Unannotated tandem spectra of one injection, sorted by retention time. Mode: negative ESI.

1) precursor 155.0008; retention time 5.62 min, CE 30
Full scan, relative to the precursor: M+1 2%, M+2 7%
strong (>30%): 59.0127
weak (<5%): 58.9834 136.9357

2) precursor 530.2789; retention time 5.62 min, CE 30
strong (>30%): 530.2787
medium (5-30%): 229.1006
weak (<5%): 57.0517 57.9761 139.9891 151.8719 182.8922 380.2670 477.0816

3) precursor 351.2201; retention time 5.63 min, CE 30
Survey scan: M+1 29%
strong (>30%): 255.2327
medium (5-30%): 176.9283 194.9392 332.8443 351.2170
weak (<5%): 61.9872 96.9590 154.9460 269.2118 269.2482 270.9336 273.1935 274.8800 292.8909

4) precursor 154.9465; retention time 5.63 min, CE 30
strong (>30%): 59.0127
medium (5-30%): 154.9465
weak (<5%): 58.9834 136.9358

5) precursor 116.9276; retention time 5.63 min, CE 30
strong (>30%): 116.9275
medium (5-30%): 99.9247
weak (<5%): 71.0491 73.0284

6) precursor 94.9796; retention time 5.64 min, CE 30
strong (>30%): 76.9689 94.9796
medium (5-30%): 79.9562

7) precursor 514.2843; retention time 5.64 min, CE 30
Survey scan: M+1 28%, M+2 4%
strong (>30%): 514.2839

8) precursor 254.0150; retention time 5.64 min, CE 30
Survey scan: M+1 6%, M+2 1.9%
strong (>30%): 61.9872

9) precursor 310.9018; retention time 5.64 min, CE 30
strong (>30%): 274.8807 292.8912
weak (<5%): 232.9243

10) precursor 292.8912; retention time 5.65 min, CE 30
strong (>30%): 274.8808
medium (5-30%): 232.9243 292.8914

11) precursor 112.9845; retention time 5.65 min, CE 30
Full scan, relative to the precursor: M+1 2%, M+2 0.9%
strong (>30%): 68.9947
medium (5-30%): 112.9841
weak (<5%): 68.9575 69.0310

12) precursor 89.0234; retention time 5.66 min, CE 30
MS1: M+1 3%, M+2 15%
strong (>30%): 89.0233
weak (<5%): 60.9919 62.0024 71.0127 86.9830 87.0077

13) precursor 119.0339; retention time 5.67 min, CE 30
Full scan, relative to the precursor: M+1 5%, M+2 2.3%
strong (>30%): 79.9562
medium (5-30%): 59.0127 86.0449

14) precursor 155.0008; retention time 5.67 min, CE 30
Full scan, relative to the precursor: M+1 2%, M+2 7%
strong (>30%): 59.0127
weak (<5%): 58.9834 136.9358

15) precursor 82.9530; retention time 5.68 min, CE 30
strong (>30%): 82.9531
weak (<5%): 55.0178 66.9581

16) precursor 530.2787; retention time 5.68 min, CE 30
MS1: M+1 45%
strong (>30%): 530.2791
medium (5-30%): 122.9744
weak (<5%): 71.9869 161.9845 226.8707 238.0316 274.0994 322.8004 411.6678 413.8222

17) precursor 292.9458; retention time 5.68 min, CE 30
strong (>30%): 274.8806
medium (5-30%): 232.9242

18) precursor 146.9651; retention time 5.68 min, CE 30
strong (>30%): 61.9873
weak (<5%): 62.0182 63.5953 64.2858 64.8421 107.2908 144.5098 145.4238

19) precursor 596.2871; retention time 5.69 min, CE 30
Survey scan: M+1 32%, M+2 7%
strong (>30%): 514.2839
weak (<5%): 513.7826 536.2673

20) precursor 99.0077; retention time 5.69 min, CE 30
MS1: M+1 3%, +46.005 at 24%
strong (>30%): 71.0127 99.0076
medium (5-30%): 82.9530
weak (<5%): 55.0178 59.0126

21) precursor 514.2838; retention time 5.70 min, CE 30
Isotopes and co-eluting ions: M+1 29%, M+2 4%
strong (>30%): 514.2840
weak (<5%): 513.5303

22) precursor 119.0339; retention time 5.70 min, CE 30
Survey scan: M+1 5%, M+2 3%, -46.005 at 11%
strong (>30%): 79.9563
medium (5-30%): 53.8406 59.4038 65.7765 67.3098 69.2203 79.9837 86.1420 112.6088

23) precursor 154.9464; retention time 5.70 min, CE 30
strong (>30%): 59.0127
medium (5-30%): 154.9464
weak (<5%): 58.9834 59.0412 136.9357

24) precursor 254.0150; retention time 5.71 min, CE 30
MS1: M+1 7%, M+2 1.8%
strong (>30%): 61.9872

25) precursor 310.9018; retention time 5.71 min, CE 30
strong (>30%): 274.8807 292.8913
weak (<5%): 232.9243

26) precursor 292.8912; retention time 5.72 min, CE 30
strong (>30%): 274.8807
medium (5-30%): 232.9243 292.8913

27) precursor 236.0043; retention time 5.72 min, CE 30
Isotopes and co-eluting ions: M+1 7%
strong (>30%): 61.9872
medium (5-30%): 142.9977
weak (<5%): 59.0127 217.9089

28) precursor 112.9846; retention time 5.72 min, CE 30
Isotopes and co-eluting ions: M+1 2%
strong (>30%): 68.9946
medium (5-30%): 112.9842
weak (<5%): 68.9577

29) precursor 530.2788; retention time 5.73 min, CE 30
strong (>30%): 530.2791
medium (5-30%): 121.1147 226.8857
weak (<5%): 53.9578 97.9753 111.1231 217.0215 226.8737 289.0730 304.7141

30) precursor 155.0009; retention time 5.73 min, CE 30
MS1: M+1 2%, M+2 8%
strong (>30%): 59.0128
weak (<5%): 58.9834 136.9357

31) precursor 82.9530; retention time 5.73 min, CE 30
strong (>30%): 82.9531
weak (<5%): 55.0178 66.9581

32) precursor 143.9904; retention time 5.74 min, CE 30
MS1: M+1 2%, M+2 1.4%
strong (>30%): 61.9872
medium (5-30%): 52.0065 74.0237 94.8875 137.9061 141.9854

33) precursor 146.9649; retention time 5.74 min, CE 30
strong (>30%): 61.9872
weak (<5%): 61.9558 62.0182 80.9840 146.9643

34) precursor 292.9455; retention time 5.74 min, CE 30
strong (>30%): 274.8808
medium (5-30%): 232.9244

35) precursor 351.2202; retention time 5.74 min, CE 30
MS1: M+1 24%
strong (>30%): 255.2328
medium (5-30%): 176.9287 194.9393 269.2480 332.8447 351.2177
weak (<5%): 59.0127 61.9873 80.0558 98.8738 116.9276 144.8113 172.9568 182.9719 202.1946 212.1290 269.2122 273.1955 274.8805 290.8408 292.8909

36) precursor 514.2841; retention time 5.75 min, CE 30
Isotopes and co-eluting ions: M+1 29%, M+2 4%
strong (>30%): 514.2841
weak (<5%): 513.5287

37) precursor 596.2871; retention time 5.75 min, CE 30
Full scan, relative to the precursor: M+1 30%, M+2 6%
strong (>30%): 514.2840
weak (<5%): 513.7818 536.2650

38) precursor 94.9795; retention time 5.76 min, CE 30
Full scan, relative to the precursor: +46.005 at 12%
strong (>30%): 76.9689 94.9796
medium (5-30%): 79.9563

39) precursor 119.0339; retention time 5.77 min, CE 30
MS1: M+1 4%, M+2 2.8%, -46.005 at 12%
strong (>30%): 79.9563
medium (5-30%): 53.9865 60.0344 73.9128 80.9557 90.9820

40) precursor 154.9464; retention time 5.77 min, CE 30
strong (>30%): 59.0127
medium (5-30%): 154.9464
weak (<5%): 58.9834 59.0412 136.9358

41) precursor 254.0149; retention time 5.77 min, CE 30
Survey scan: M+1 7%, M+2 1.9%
strong (>30%): 61.9872
weak (<5%): 61.9557

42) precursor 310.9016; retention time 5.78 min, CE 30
strong (>30%): 274.8808 292.8913
weak (<5%): 232.9243

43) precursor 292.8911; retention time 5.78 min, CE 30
strong (>30%): 274.8808
medium (5-30%): 232.9244 292.8914

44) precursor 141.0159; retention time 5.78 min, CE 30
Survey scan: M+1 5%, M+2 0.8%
strong (>30%): 59.0127 141.0196
weak (<5%): 105.0884 121.1163

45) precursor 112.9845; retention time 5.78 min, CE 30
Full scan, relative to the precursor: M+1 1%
strong (>30%): 68.9946
medium (5-30%): 112.9843
weak (<5%): 68.9576 69.0306 69.0325

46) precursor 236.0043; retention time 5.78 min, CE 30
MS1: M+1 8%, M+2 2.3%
strong (>30%): 61.9872
medium (5-30%): 59.0127 142.9976
weak (<5%): 217.9091

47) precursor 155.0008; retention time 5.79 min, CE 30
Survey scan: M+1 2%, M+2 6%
strong (>30%): 59.0127
weak (<5%): 58.9834 59.0412 136.9358

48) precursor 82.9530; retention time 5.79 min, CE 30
strong (>30%): 82.9531
weak (<5%): 66.9581

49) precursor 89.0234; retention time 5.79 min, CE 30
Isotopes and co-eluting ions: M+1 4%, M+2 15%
strong (>30%): 89.0233
weak (<5%): 61.9355 62.0024 64.0660 68.9439 71.0127 87.0078

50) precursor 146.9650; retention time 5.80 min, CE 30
strong (>30%): 61.9872
weak (<5%): 67.9240 124.0532

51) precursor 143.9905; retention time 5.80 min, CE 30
strong (>30%): 61.9872
medium (5-30%): 74.0236 141.1867
weak (<5%): 72.0160 81.0306 91.8870 95.9772

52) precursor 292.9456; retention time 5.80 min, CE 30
strong (>30%): 274.8807
medium (5-30%): 232.9243

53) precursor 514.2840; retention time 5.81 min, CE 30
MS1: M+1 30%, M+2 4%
strong (>30%): 514.2842
weak (<5%): 513.5254

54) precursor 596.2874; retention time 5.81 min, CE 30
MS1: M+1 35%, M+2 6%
strong (>30%): 514.2841
weak (<5%): 513.7845 536.2657

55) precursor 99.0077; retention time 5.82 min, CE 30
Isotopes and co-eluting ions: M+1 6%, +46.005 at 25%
strong (>30%): 71.0127 99.0077
weak (<5%): 55.0178 59.0128 82.9529

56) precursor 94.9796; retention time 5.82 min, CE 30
strong (>30%): 76.9689 94.9796
medium (5-30%): 79.9563

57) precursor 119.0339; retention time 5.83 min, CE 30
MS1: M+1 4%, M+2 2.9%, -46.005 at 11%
strong (>30%): 79.9563
medium (5-30%): 51.0107 55.8927 61.9873 68.0731

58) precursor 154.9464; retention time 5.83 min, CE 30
strong (>30%): 59.0127
medium (5-30%): 154.9465
weak (<5%): 58.9834 136.9358

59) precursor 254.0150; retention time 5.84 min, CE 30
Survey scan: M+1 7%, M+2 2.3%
strong (>30%): 61.9872
weak (<5%): 61.9554

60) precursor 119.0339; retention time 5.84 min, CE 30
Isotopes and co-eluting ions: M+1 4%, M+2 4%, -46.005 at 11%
strong (>30%): 79.9563
medium (5-30%): 51.9004 53.9279 75.9775 81.9521

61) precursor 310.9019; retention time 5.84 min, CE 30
strong (>30%): 274.8807 292.8913
weak (<5%): 232.9243

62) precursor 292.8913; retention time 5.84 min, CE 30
strong (>30%): 274.8807
medium (5-30%): 232.9243 292.8913

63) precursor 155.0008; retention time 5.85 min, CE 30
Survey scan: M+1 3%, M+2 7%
strong (>30%): 59.0127
weak (<5%): 58.9834 59.0412 136.9357

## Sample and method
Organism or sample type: Mus musculus
Instrument: Thermo Q Exactive HF-X Orbitrap
Genotype: hepatic Pptc7 knockout
Extract: acetonitrile/methanol/water 4/4/2
Method: HILIC negative mode
Treatment: fasting 18 h
Material: Liver
Study: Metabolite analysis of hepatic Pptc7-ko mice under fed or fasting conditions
